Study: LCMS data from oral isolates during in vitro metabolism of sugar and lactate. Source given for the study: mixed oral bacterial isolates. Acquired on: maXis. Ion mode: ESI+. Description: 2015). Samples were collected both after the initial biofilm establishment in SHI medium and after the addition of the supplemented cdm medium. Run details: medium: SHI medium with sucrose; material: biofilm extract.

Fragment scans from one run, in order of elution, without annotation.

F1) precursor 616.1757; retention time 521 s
119.0079	137
125.9904	129
223.0974	105
227.9303	121
264.2212	117
362.8793	155
406.2412	109
433.0363	105
470.1000	109
500.2915	139
503.2392	117
543.1443	107
555.1737	155
556.8171	115
557.1634	908
557.2462	277
558.1616	634
568.1933	121
579.1390	107
606.1843	129
614.1949	127
616.1750	999

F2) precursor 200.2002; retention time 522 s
55.9867	34
95.0830	102
100.0742	78
102.0909	74
106.9948	74
128.9449	154
130.9720	40
132.0868	71
142.9643	38
146.9491	108
155.9754	64
158.9657	65
160.9877	65
164.9209	62
182.1005	81
198.1200	62
200.1998	999

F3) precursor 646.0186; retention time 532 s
141.0667	151
171.9793	120
185.9919	80
250.9345	87
267.1600	131
307.9313	85
325.2144	125
328.8343	107
378.9731	85
444.3860	82
461.2077	122
472.8623	82
525.0627	82
525.1721	100
581.3272	102
600.8514	89
602.9534	118
605.0590	109
605.0932	118
607.0018	109
644.0046	999
644.2093	136

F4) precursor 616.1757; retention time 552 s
143.0617	96
147.1250	107
232.1905	94
248.1303	109
314.0096	91
319.0954	126
325.1713	118
350.8926	102
352.9473	96
413.8568	91
416.2422	91
476.7259	91
498.1518	235
518.1121	89
543.1503	89
544.1452	153
555.1602	173
557.1614	752
558.1625	283
560.1523	96
614.1834	178
616.1740	999

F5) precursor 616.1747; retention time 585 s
147.0791	66
193.0078	75
227.9872	68
282.7593	102
317.2212	89
320.2581	156
330.1945	107
359.2416	83
369.1960	69
393.9825	72
498.2834	81
499.1580	68
555.1622	182
557.1599	523
557.2438	74
557.3281	66
558.1642	197
559.1744	101
561.3572	66
587.9791	101
614.1854	78
616.1776	999

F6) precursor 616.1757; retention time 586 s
111.0586	77
123.8375	85
136.0588	86
210.8185	73
281.2604	79
328.9603	67
377.8400	73
385.7831	74
393.9707	68
477.9722	67
498.1486	127
500.1763	63
542.1530	70
547.3912	68
557.1595	555
558.1657	287
558.2437	68
559.1435	74
578.6795	74
580.7520	70
614.1728	100
616.1774	999

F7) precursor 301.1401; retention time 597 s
137.0026	49
138.9851	45
141.0692	70
166.1717	78
171.9482	85
175.0062	79
175.1509	94
177.1613	88
183.1161	54
185.2121	61
198.9828	54
205.1712	57
221.1038	85
221.2250	52
242.0653	85
242.2849	76
245.0773	61
247.0671	90
261.9740	57
281.9781	72
297.8473	66
301.1382	999

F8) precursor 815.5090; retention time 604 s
102.9866	125
125.0065	127
184.0723	999
185.0683	114
186.0847	104
361.1776	123
408.2353	125
445.8041	181
494.9265	97
512.6839	114
528.0237	95
537.6828	109
541.2147	109
587.5946	107
616.1865	107
644.0424	95
669.9761	118
774.3314	102
776.8890	127
783.7301	155
811.7114	125
815.5088	753

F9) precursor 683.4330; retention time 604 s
173.0212	134
199.0923	95
226.0378	90
233.1217	149
243.1335	88
271.0866	95
280.9243	97
301.1396	155
357.0678	88
359.0326	103
365.1477	105
387.7737	97
405.1846	99
429.1077	112
499.1056	123
596.2515	95
603.5449	93
657.1491	90
662.4602	110
681.1620	101
681.4496	134
683.4319	999

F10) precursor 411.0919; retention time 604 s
97.9677	122
117.9586	97
140.0676	99
149.0264	99
151.9797	103
166.9773	134
198.1958	87
209.8588	136
290.1547	122
294.0583	138
299.2728	105
309.8777	99
313.2110	91
330.9975	111
338.0106	109
367.2513	105
369.1088	109
373.2334	80
386.1040	82
387.0733	124
389.0627	99
411.0935	999

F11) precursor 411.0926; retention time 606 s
93.0760	82
163.1109	85
184.0705	103
205.0145	82
208.8779	79
226.0556	87
227.0430	103
227.8134	84
256.7717	95
298.0736	87
301.0600	211
304.9910	87
311.3034	117
315.1840	90
331.2939	93
350.3048	90
371.0627	88
387.2139	114
389.0585	77
394.2987	80
395.8436	95
411.0938	999

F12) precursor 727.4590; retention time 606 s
175.1351	64
247.2421	88
263.8789	78
293.2372	73
297.9707	85
301.1842	82
330.1190	96
355.0570	75
363.2620	82
379.2211	73
385.2216	78
416.9079	76
448.0100	70
461.8102	65
468.3649	90
605.9790	82
615.7757	65
626.7404	73
642.3632	120
654.5422	71
709.1952	78
727.4554	999

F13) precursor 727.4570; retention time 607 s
146.0180	50
190.1684	69
247.2084	57
260.9293	59
282.1081	55
313.7351	57
335.8393	75
478.9292	51
512.0085	78
545.6583	57
589.5849	66
624.8356	54
628.2091	63
645.0007	51
685.5836	58
691.9901	51
699.0569	68
702.0559	55
707.4934	57
723.5334	103
724.5050	68
727.4578	999

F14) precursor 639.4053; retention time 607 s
135.0805	108
196.8936	86
203.0609	93
223.1331	91
247.2014	87
265.0879	89
271.1524	80
298.1353	84
317.9993	87
325.2755	113
328.9101	87
357.8380	82
376.1922	82
420.7241	93
450.0445	82
458.0925	91
464.6895	84
553.2908	115
596.5908	91
610.7692	119
637.4151	130
639.4037	999

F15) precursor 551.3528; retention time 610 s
124.0855	141
155.0632	95
155.1028	117
170.0894	82
173.0760	119
188.0635	84
207.0403	98
257.1030	93
259.1086	119
299.1625	89
323.0707	93
340.0526	98
361.2038	85
383.8415	106
405.6685	82
445.1114	119
465.2421	115
495.2578	121
512.7599	102
515.0085	113
526.9915	121
551.3526	999

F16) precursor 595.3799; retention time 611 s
109.0982	67
112.0476	87
127.0368	52
130.0251	66
205.9377	64
215.0886	57
216.0956	66
218.0696	53
250.2234	54
262.9464	65
264.1404	70
331.2214	61
392.9576	57
419.9452	55
469.2427	61
497.4278	70
509.2643	71
510.2602	54
513.8723	60
539.7908	67
576.7401	62
595.3783	999

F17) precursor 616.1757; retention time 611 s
121.0660	185
165.0888	140
177.1133	221
191.1043	149
211.1362	161
219.1247	180
261.1894	173
265.1688	152
291.2307	209
297.1716	161
316.7739	144
335.2566	176
337.2870	156
351.9585	142
405.7485	132
498.1605	171
530.3884	142
557.1625	645
558.1652	135
613.3312	144
614.1804	171
616.1749	999

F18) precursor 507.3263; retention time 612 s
130.0228	112
140.9936	125
148.0935	70
171.0629	110
174.9798	117
232.0876	107
259.1074	82
286.8657	70
316.7668	113
335.8902	130
343.7982	100
345.9245	107
347.3457	90
377.1991	73
387.1042	83
416.1653	73
446.9628	115
457.0804	97
463.2763	90
475.1085	93
505.2926	72
507.3299	999

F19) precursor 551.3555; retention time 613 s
130.9698	61
151.0375	49
155.0682	56
186.0836	53
199.0935	50
216.0949	55
287.1464	43
333.2215	52
337.1010	56
352.7945	46
386.7446	54
388.0749	43
403.8449	44
405.0323	43
421.4498	43
465.2500	48
481.1767	53
489.7436	66
531.9224	71
538.4847	50
548.7739	46
551.3563	999

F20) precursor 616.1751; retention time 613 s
160.8693	134
164.1127	151
177.1136	117
209.1164	160
215.9321	149
247.2055	151
291.9756	115
301.1324	124
303.8770	179
433.6903	111
491.3285	138
539.9948	109
545.1616	136
551.9497	115
554.0626	119
555.1608	145
557.1616	641
558.1701	307
559.1558	113
560.1857	128
573.4082	121
616.1765	999

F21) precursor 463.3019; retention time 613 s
111.0441	95
123.8531	102
150.0278	100
168.0037	98
169.0462	121
188.8577	130
199.0950	91
215.0887	128
286.0718	134
300.8462	95
307.7745	106
337.1520	102
346.2426	97
351.8580	95
357.9847	102
369.1659	111
383.2460	93
414.1039	93
419.1920	87
446.3412	85
457.9862	126
463.3038	999

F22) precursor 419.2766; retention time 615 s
108.0460	67
127.0370	70
155.0730	102
157.0522	49
165.9820	66
171.0591	53
184.0775	61
209.0847	71
241.7652	57
250.8716	51
264.7610	73
284.9364	66
285.7960	49
285.9742	88
323.0171	60
323.7749	81
333.1633	58
333.2069	58
373.1908	60
386.3419	70
417.2527	90
419.2775	999

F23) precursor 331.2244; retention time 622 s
121.0113	73
128.9574	78
137.0072	97
149.0894	128
153.0056	140
155.9755	111
158.0029	85
197.8879	88
207.1176	64
210.0459	121
225.0465	140
248.8700	109
250.3084	66
253.0741	147
264.0274	107
306.2350	114
313.2776	133
326.8584	137
327.9987	71
329.1662	111
329.2852	140
331.2222	999

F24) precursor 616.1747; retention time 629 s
299.0559	120
346.8643	120
379.2404	118
416.9362	107
478.9814	115
498.1525	153
499.1475	128
506.4864	128
533.3490	111
540.6132	113
543.1629	105
555.1649	105
557.1617	567
558.1693	197
567.8192	118
569.2221	128
570.1568	107
575.0944	124
579.2875	111
581.1118	136
584.5334	115
616.1744	999

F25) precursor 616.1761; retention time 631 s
109.0235	136
136.0603	123
145.0611	110
163.1488	110
201.1166	101
217.1078	112
219.9641	138
282.0479	101
290.1035	101
332.2024	134
391.9611	110
421.1680	104
426.3321	123
464.8435	127
477.3902	110
540.0123	130
556.1745	114
557.1619	742
558.1607	203
559.1836	130
584.5956	119
616.1738	999

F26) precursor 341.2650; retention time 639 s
64.9475	163
114.1277	113
163.0789	165
172.9558	141
177.8021	111
184.0695	83
185.0336	120
220.2680	120
240.8358	141
263.9112	83
273.8394	88
274.8897	133
279.7825	103
280.2648	92
293.1180	143
312.6903	130
319.0460	101
323.2781	105
325.8243	96
336.1308	109
339.1076	88
341.2662	999

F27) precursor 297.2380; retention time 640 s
125.1329	133
126.0552	124
130.9357	99
133.0619	137
149.9329	110
151.1084	155
153.1335	124
165.1712	108
174.9904	115
176.1467	101
215.8357	137
216.0080	133
230.2411	144
230.9233	142
235.2418	117
239.2528	144
257.1445	122
258.2474	115
274.0598	153
281.2492	144
289.1733	106
297.2384	999

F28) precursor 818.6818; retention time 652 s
124.9983	96
184.0735	999
185.0754	85
196.9996	63
256.0746	61
260.9775	59
292.9989	79
343.2383	96
380.8448	75
398.8391	75
413.7884	71
426.2708	59
432.7635	80
494.2630	80
532.5598	71
564.9476	93
586.7368	90
630.8626	71
646.6578	80
759.4184	61
815.5098	63
815.6799	128

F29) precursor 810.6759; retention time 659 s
125.0328	60
155.0161	64
159.0966	80
184.0719	999
194.9459	59
283.0604	57
300.1569	65
321.2368	61
366.1850	90
403.8568	65
476.4744	48
477.1949	61
558.0233	54
568.1360	65
584.9756	84
585.5334	64
616.1701	67
619.1541	57
627.6312	64
689.0386	50
703.0991	48
809.0113	70

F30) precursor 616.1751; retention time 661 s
107.0854	211
113.9579	175
125.0329	129
156.9577	160
210.8361	134
336.3095	139
347.0385	152
409.1514	134
415.1280	142
453.3865	157
455.9764	134
457.9778	129
484.1552	136
557.1580	783
557.2444	139
557.3946	131
557.5495	203
558.1625	278
559.1572	252
588.9106	170
614.2970	131
616.1802	999

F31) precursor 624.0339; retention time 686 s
245.9345	25
248.9829	31
274.9323	56
287.9519	32
289.9450	21
291.9362	38
291.9721	22
331.9526	64
351.9588	38
353.9595	30
370.9554	24
393.9718	69
395.9686	27
415.9713	49
455.9899	37
475.9908	71
477.9872	73
540.0031	140
558.0138	84
559.0254	21
622.0295	999
624.0303	51

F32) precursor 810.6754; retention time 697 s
76.9243	70
112.9987	86
124.9974	80
148.8469	70
184.0737	999
184.1093	141
213.0500	70
227.1209	92
266.0988	103
339.2249	67
423.2843	72
471.0274	80
493.6667	66
560.0447	77
573.1609	95
626.5713	80
649.1981	98
715.4983	81
749.6393	83
750.5321	64
770.9440	74
778.3688	87

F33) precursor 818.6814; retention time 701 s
125.0027	73
161.1316	62
184.0723	999
185.0784	113
186.0759	53
241.1042	56
251.1771	53
369.2842	48
376.2654	52
444.0259	60
456.2776	49
506.0973	55
529.7010	55
533.4225	46
622.0298	56
627.9700	49
634.5777	80
689.1327	50
692.9944	50
767.3051	47
815.6885	49
818.6730	83

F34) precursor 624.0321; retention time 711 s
168.0068	23
186.9659	24
191.9579	21
248.9734	23
269.9406	22
289.9452	27
331.9525	47
351.9586	34
352.9396	27
371.9668	22
393.9688	54
415.9695	41
455.9869	54
475.9908	52
477.9873	45
520.0052	23
540.0054	122
541.0009	22
558.0189	76
622.0295	999
622.1172	40
624.0414	36

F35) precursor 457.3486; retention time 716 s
186.9963	120
229.9876	122
231.2132	84
243.0588	105
256.0076	84
271.1058	124
313.2035	120
313.9638	95
327.2069	112
328.2650	143
329.2525	118
352.3239	86
353.2275	82
355.8250	93
368.1618	80
380.3249	95
411.7123	101
418.4391	88
434.3112	82
436.3185	97
455.2715	101
457.3480	999

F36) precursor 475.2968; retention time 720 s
147.1162	82
162.9129	75
169.0824	77
171.0786	81
220.8703	78
228.9008	100
231.9545	71
251.0468	999
252.0488	199
269.0545	99
307.1056	305
308.1070	77
309.1232	83
311.1666	73
338.2040	94
363.1726	558
364.1722	222
414.9619	73
419.2339	601
420.2391	133
420.3039	92
475.2960	195

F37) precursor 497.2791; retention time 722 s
201.0565	257
206.8889	106
213.1254	88
215.0480	95
223.1124	136
230.2563	117
251.1080	108
258.0539	121
276.8642	93
297.8198	108
309.2726	88
329.0185	95
378.0106	112
399.0180	140
403.8251	91
409.3445	151
443.3394	108
479.0252	91
481.3033	117
495.2448	149
495.2758	104
497.2785	999

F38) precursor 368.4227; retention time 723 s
124.0855	190
131.1155	95
137.0654	84
166.9388	54
184.0858	78
185.9216	49
208.9383	64
229.0663	67
244.1667	75
247.1703	78
259.8388	72
264.2634	83
268.8688	86
298.3037	80
310.2802	58
313.1722	75
324.3117	75
325.3115	66
349.3123	71
355.0647	46
366.1359	92
368.4245	999

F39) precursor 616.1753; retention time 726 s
136.0582	120
137.0491	118
152.0555	249
153.1188	116
171.0396	125
223.0688	127
254.1505	131
300.0227	120
301.1359	112
330.1050	118
345.2595	116
406.6581	120
447.3581	125
533.9415	154
543.1399	125
556.1749	129
557.1659	623
558.1690	186
562.3897	146
592.3743	112
598.3742	120
616.1752	999

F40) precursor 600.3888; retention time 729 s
53.8916	118
136.0623	600
147.0455	118
149.0578	115
169.0669	113
181.1094	124
197.0555	155
201.0531	116
201.0885	158
211.1016	106
212.0789	115
225.0911	144
226.0914	111
227.0758	135
236.0809	198
239.0744	120
281.1573	122
288.1569	111
323.1848	166
505.3507	109
566.8910	116
600.3873	999

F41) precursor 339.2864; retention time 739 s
61.9581	109
124.0744	109
139.0882	117
151.1450	166
218.8659	131
247.0451	109
247.0764	93
251.2401	90
271.2468	121
272.2298	100
310.9176	83
323.0851	86
323.2280	81
334.2746	145
337.1082	150
337.1812	71
337.2505	140
339.2844	999

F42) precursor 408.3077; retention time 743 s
136.0757	90
147.1160	95
164.1052	174
166.0614	104
166.0825	88
172.0549	94
178.1214	94
184.0728	999
185.0760	160
192.1359	126
221.1754	224
235.1563	100
250.1745	559
256.2685	120
264.2699	493
265.2741	165
266.1740	137
294.7776	104
349.3393	91
361.1092	103
362.3051	142
406.3391	95

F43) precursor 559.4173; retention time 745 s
103.0611	97
131.0038	118
184.0720	97
225.0403	105
295.1975	91
310.3218	103
316.9790	103
397.3634	152
403.3933	99
407.2553	145
415.0061	126
429.0905	101
435.3184	122
441.3572	131
479.3858	120
484.1766	129
492.7524	110
500.0023	112
539.3888	95
544.2565	116
546.3779	91
559.4182	999

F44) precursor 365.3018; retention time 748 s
55.9629	62
102.0887	111
109.1003	58
115.0746	68
136.0617	66
137.1235	62
163.0447	51
184.0710	65
194.1861	56
208.0568	61
211.0293	50
215.1702	52
239.0743	45
248.9828	51
264.2672	99
287.1350	53
291.1709	53
301.1529	55
347.3418	55
349.3044	51
363.2866	97
365.3011	999

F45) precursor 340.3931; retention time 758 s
154.9963	116
157.0123	65
172.9948	94
185.0064	134
213.1426	72
223.0973	72
252.0599	69
264.2631	89
274.7313	110
282.2749	107
284.2973	228
301.1394	98
320.3430	98
322.2743	112
323.2314	94
325.3183	69
338.0832	87
338.3347	107
340.3921	999

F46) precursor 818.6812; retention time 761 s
124.0877	26
124.9971	47
147.0696	29
149.0433	27
184.0730	999
185.0768	109
186.0733	38
195.9297	29
299.0646	50
301.0570	26
349.3268	28
355.0686	62
357.0648	37
419.9859	29
439.1318	41
730.5656	28
754.9711	33
814.6700	48
815.6884	56
816.6526	46
816.6981	61
818.6706	112

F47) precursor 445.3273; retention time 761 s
127.1466	100
133.0320	117
162.1349	140
181.9530	134
184.0704	208
187.0725	112
201.1054	102
203.0666	138
213.1458	172
225.0491	148
272.0953	104
274.8237	125
278.2848	108
317.7866	112
351.9809	131
384.7026	108
402.3521	117
406.7702	121
410.3422	110
411.2890	127
427.3631	106
445.3277	999

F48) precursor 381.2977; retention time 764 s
101.0630	27
124.1231	30
129.0486	28
141.0267	35
151.0058	33
184.1342	26
184.9876	31
198.9520	31
205.1967	26
211.1652	28
230.9535	26
257.2338	32
293.1419	25
328.6975	27
337.2469	30
339.1823	41
341.0322	27
341.1754	30
349.3195	29
362.2473	29
365.2728	29
381.2969	999

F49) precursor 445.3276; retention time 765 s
108.0419	117
118.0837	109
135.1244	135
141.0715	155
151.0595	107
167.0543	127
183.2102	133
189.0161	113
196.0828	129
210.9226	111
213.1446	133
215.9671	119
229.0723	133
239.1329	119
311.0264	113
359.2570	137
374.8210	165
396.2827	113
439.3719	131
443.2598	121
443.3362	133
445.3264	999

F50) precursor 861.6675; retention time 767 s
96.0606	150
139.0507	132
149.0991	115
159.1192	126
184.0726	999
273.9610	119
290.2628	106
323.2137	123
355.1656	112
399.1964	119
453.3228	112
458.6926	123
476.1013	106
487.2918	128
514.2465	148
518.3070	126
602.5095	110
693.5021	112
796.6316	115
845.0181	112
859.1939	119
861.6655	335

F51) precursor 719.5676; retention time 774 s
74.8773	74
98.9815	75
111.1132	68
147.8493	74
154.1265	74
184.0719	999
197.2229	68
248.2418	69
336.3167	85
340.3350	78
392.3629	73
395.0244	68
422.2704	77
453.2679	69
523.3381	78
557.4930	75
575.0563	80
576.5430	104
577.5531	351
618.2544	69
716.5608	69
719.5656	285

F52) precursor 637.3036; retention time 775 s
118.0643	181
121.0113	141
124.0877	145
159.0791	134
176.0675	126
181.0479	150
235.1473	136
247.0514	129
283.2612	200
296.9524	134
307.1140	193
337.0262	367
354.2222	141
393.0817	651
403.2060	136
437.1954	136
575.2375	153
579.5555	131
589.1950	155
620.2628	153
635.5045	129
637.3004	999

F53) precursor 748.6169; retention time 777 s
106.0388	62
124.9968	57
184.0723	999
219.1741	62
220.2208	58
259.2046	56
290.2255	54
298.2417	52
323.0957	53
452.3287	58
548.4665	52
575.5034	52
578.5241	66
587.5410	70
598.3740	56
604.5476	61
720.5902	52
744.5316	60
745.6072	62
746.5931	76
746.6052	101
748.6157	294

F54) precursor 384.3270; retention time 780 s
97.0998	80
101.0750	72
117.0276	64
136.0595	74
149.0942	93
170.9928	82
187.1568	72
251.9685	73
260.2489	82
264.2634	155
268.2984	63
291.0049	67
299.2656	84
321.3080	74
355.2292	70
356.2490	69
362.8187	84
367.3301	156
368.3374	60
369.3529	73
371.0779	67
384.3264	999

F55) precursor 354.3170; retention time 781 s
111.0650	122
125.0045	184
139.1514	156
147.1153	141
153.1113	154
170.9979	139
184.0699	131
185.0778	133
192.0012	107
256.2653	124
259.7200	159
264.2639	114
268.9858	118
292.7912	135
311.1734	111
313.2898	418
314.2844	189
315.2967	116
331.3019	999
332.3055	163
334.2999	129
354.3164	184

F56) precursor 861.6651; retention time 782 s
147.0647	83
157.0124	91
184.0728	999
185.0746	142
185.0984	79
195.0680	80
231.1437	89
240.0897	79
273.9872	77
295.2351	79
367.2775	80
375.2403	72
475.7759	74
506.3386	72
538.3230	74
607.1389	83
607.4230	76
831.1663	73
856.0326	74
857.4639	130
859.6577	99
861.6624	219

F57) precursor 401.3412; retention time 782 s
125.0004	130
129.0703	53
135.1162	53
161.0949	71
175.1109	89
184.0706	166
213.1659	68
227.9964	55
259.2424	68
264.2692	80
265.2693	89
321.7537	60
354.3693	61
365.3210	57
378.0048	84
379.9685	53
383.3360	69
384.3285	64
385.3349	59
399.2493	70
399.3633	55
401.3407	999

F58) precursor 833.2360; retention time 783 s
147.0675	198
149.0456	203
184.0714	999
184.0966	141
185.0747	141
223.0559	209
225.0421	180
240.0949	150
264.2650	166
265.2692	322
282.0435	149
285.0100	171
286.0097	141
299.0607	288
355.0691	272
356.0678	341
359.0225	318
371.0970	212
589.5472	200
648.6288	182
650.6178	281
811.6881	281

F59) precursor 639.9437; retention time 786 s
95.0831	410
107.0812	417
121.0136	999
124.0811	450
137.0089	562
144.0741	476
153.0034	688
171.0145	681
203.0355	437
226.1871	384
227.1298	457
278.2916	410
311.2974	549
336.7762	397
358.7674	397
361.1132	404
391.3037	589
401.3800	397
509.1923	542
528.3615	496
618.6366	529
631.4133	476

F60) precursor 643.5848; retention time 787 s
121.0125	341
137.0065	463
139.0107	114
153.0001	296
153.9995	104
155.0170	163
171.0140	457
172.0107	182
173.0145	115
195.1124	107
197.0614	112
245.9402	120
278.9782	107
280.1082	96
283.2777	114
375.1979	101
391.3086	258
425.2860	101
447.3073	109
471.2987	100
531.2390	101
643.5856	999

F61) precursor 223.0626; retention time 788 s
102.9479	140
124.0830	137
125.0722	198
133.0089	189
137.9625	233
138.9707	135
151.0225	145
153.0053	142
165.0559	296
182.9623	140
190.9990	656
192.0011	287
192.9986	149
196.9723	203
199.9593	179
200.9696	142
207.0311	754
208.0302	328
209.0118	999
210.0117	233
221.1564	147
223.0601	663

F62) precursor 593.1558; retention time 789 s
147.0730	168
184.0721	166
185.2170	171
239.0968	258
266.9996	206
269.0180	140
285.0091	568
286.0128	180
292.3521	144
299.0605	229
300.0565	184
310.3091	300
312.3206	187
313.2769	197
355.0675	999
356.0722	293
357.0686	298
358.0703	216
400.9808	156
415.0459	171
418.9889	145
543.3795	154

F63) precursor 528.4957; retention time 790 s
107.0892	69
157.0668	76
175.0451	72
213.7869	78
227.1082	87
242.2068	70
270.2460	160
271.2561	74
283.0999	68
283.2611	622
284.2666	171
298.2699	120
326.3048	90
327.3083	77
344.3200	70
379.1697	66
399.2074	69
466.0433	78
493.3782	75
515.3306	73
525.3417	223
528.4928	999
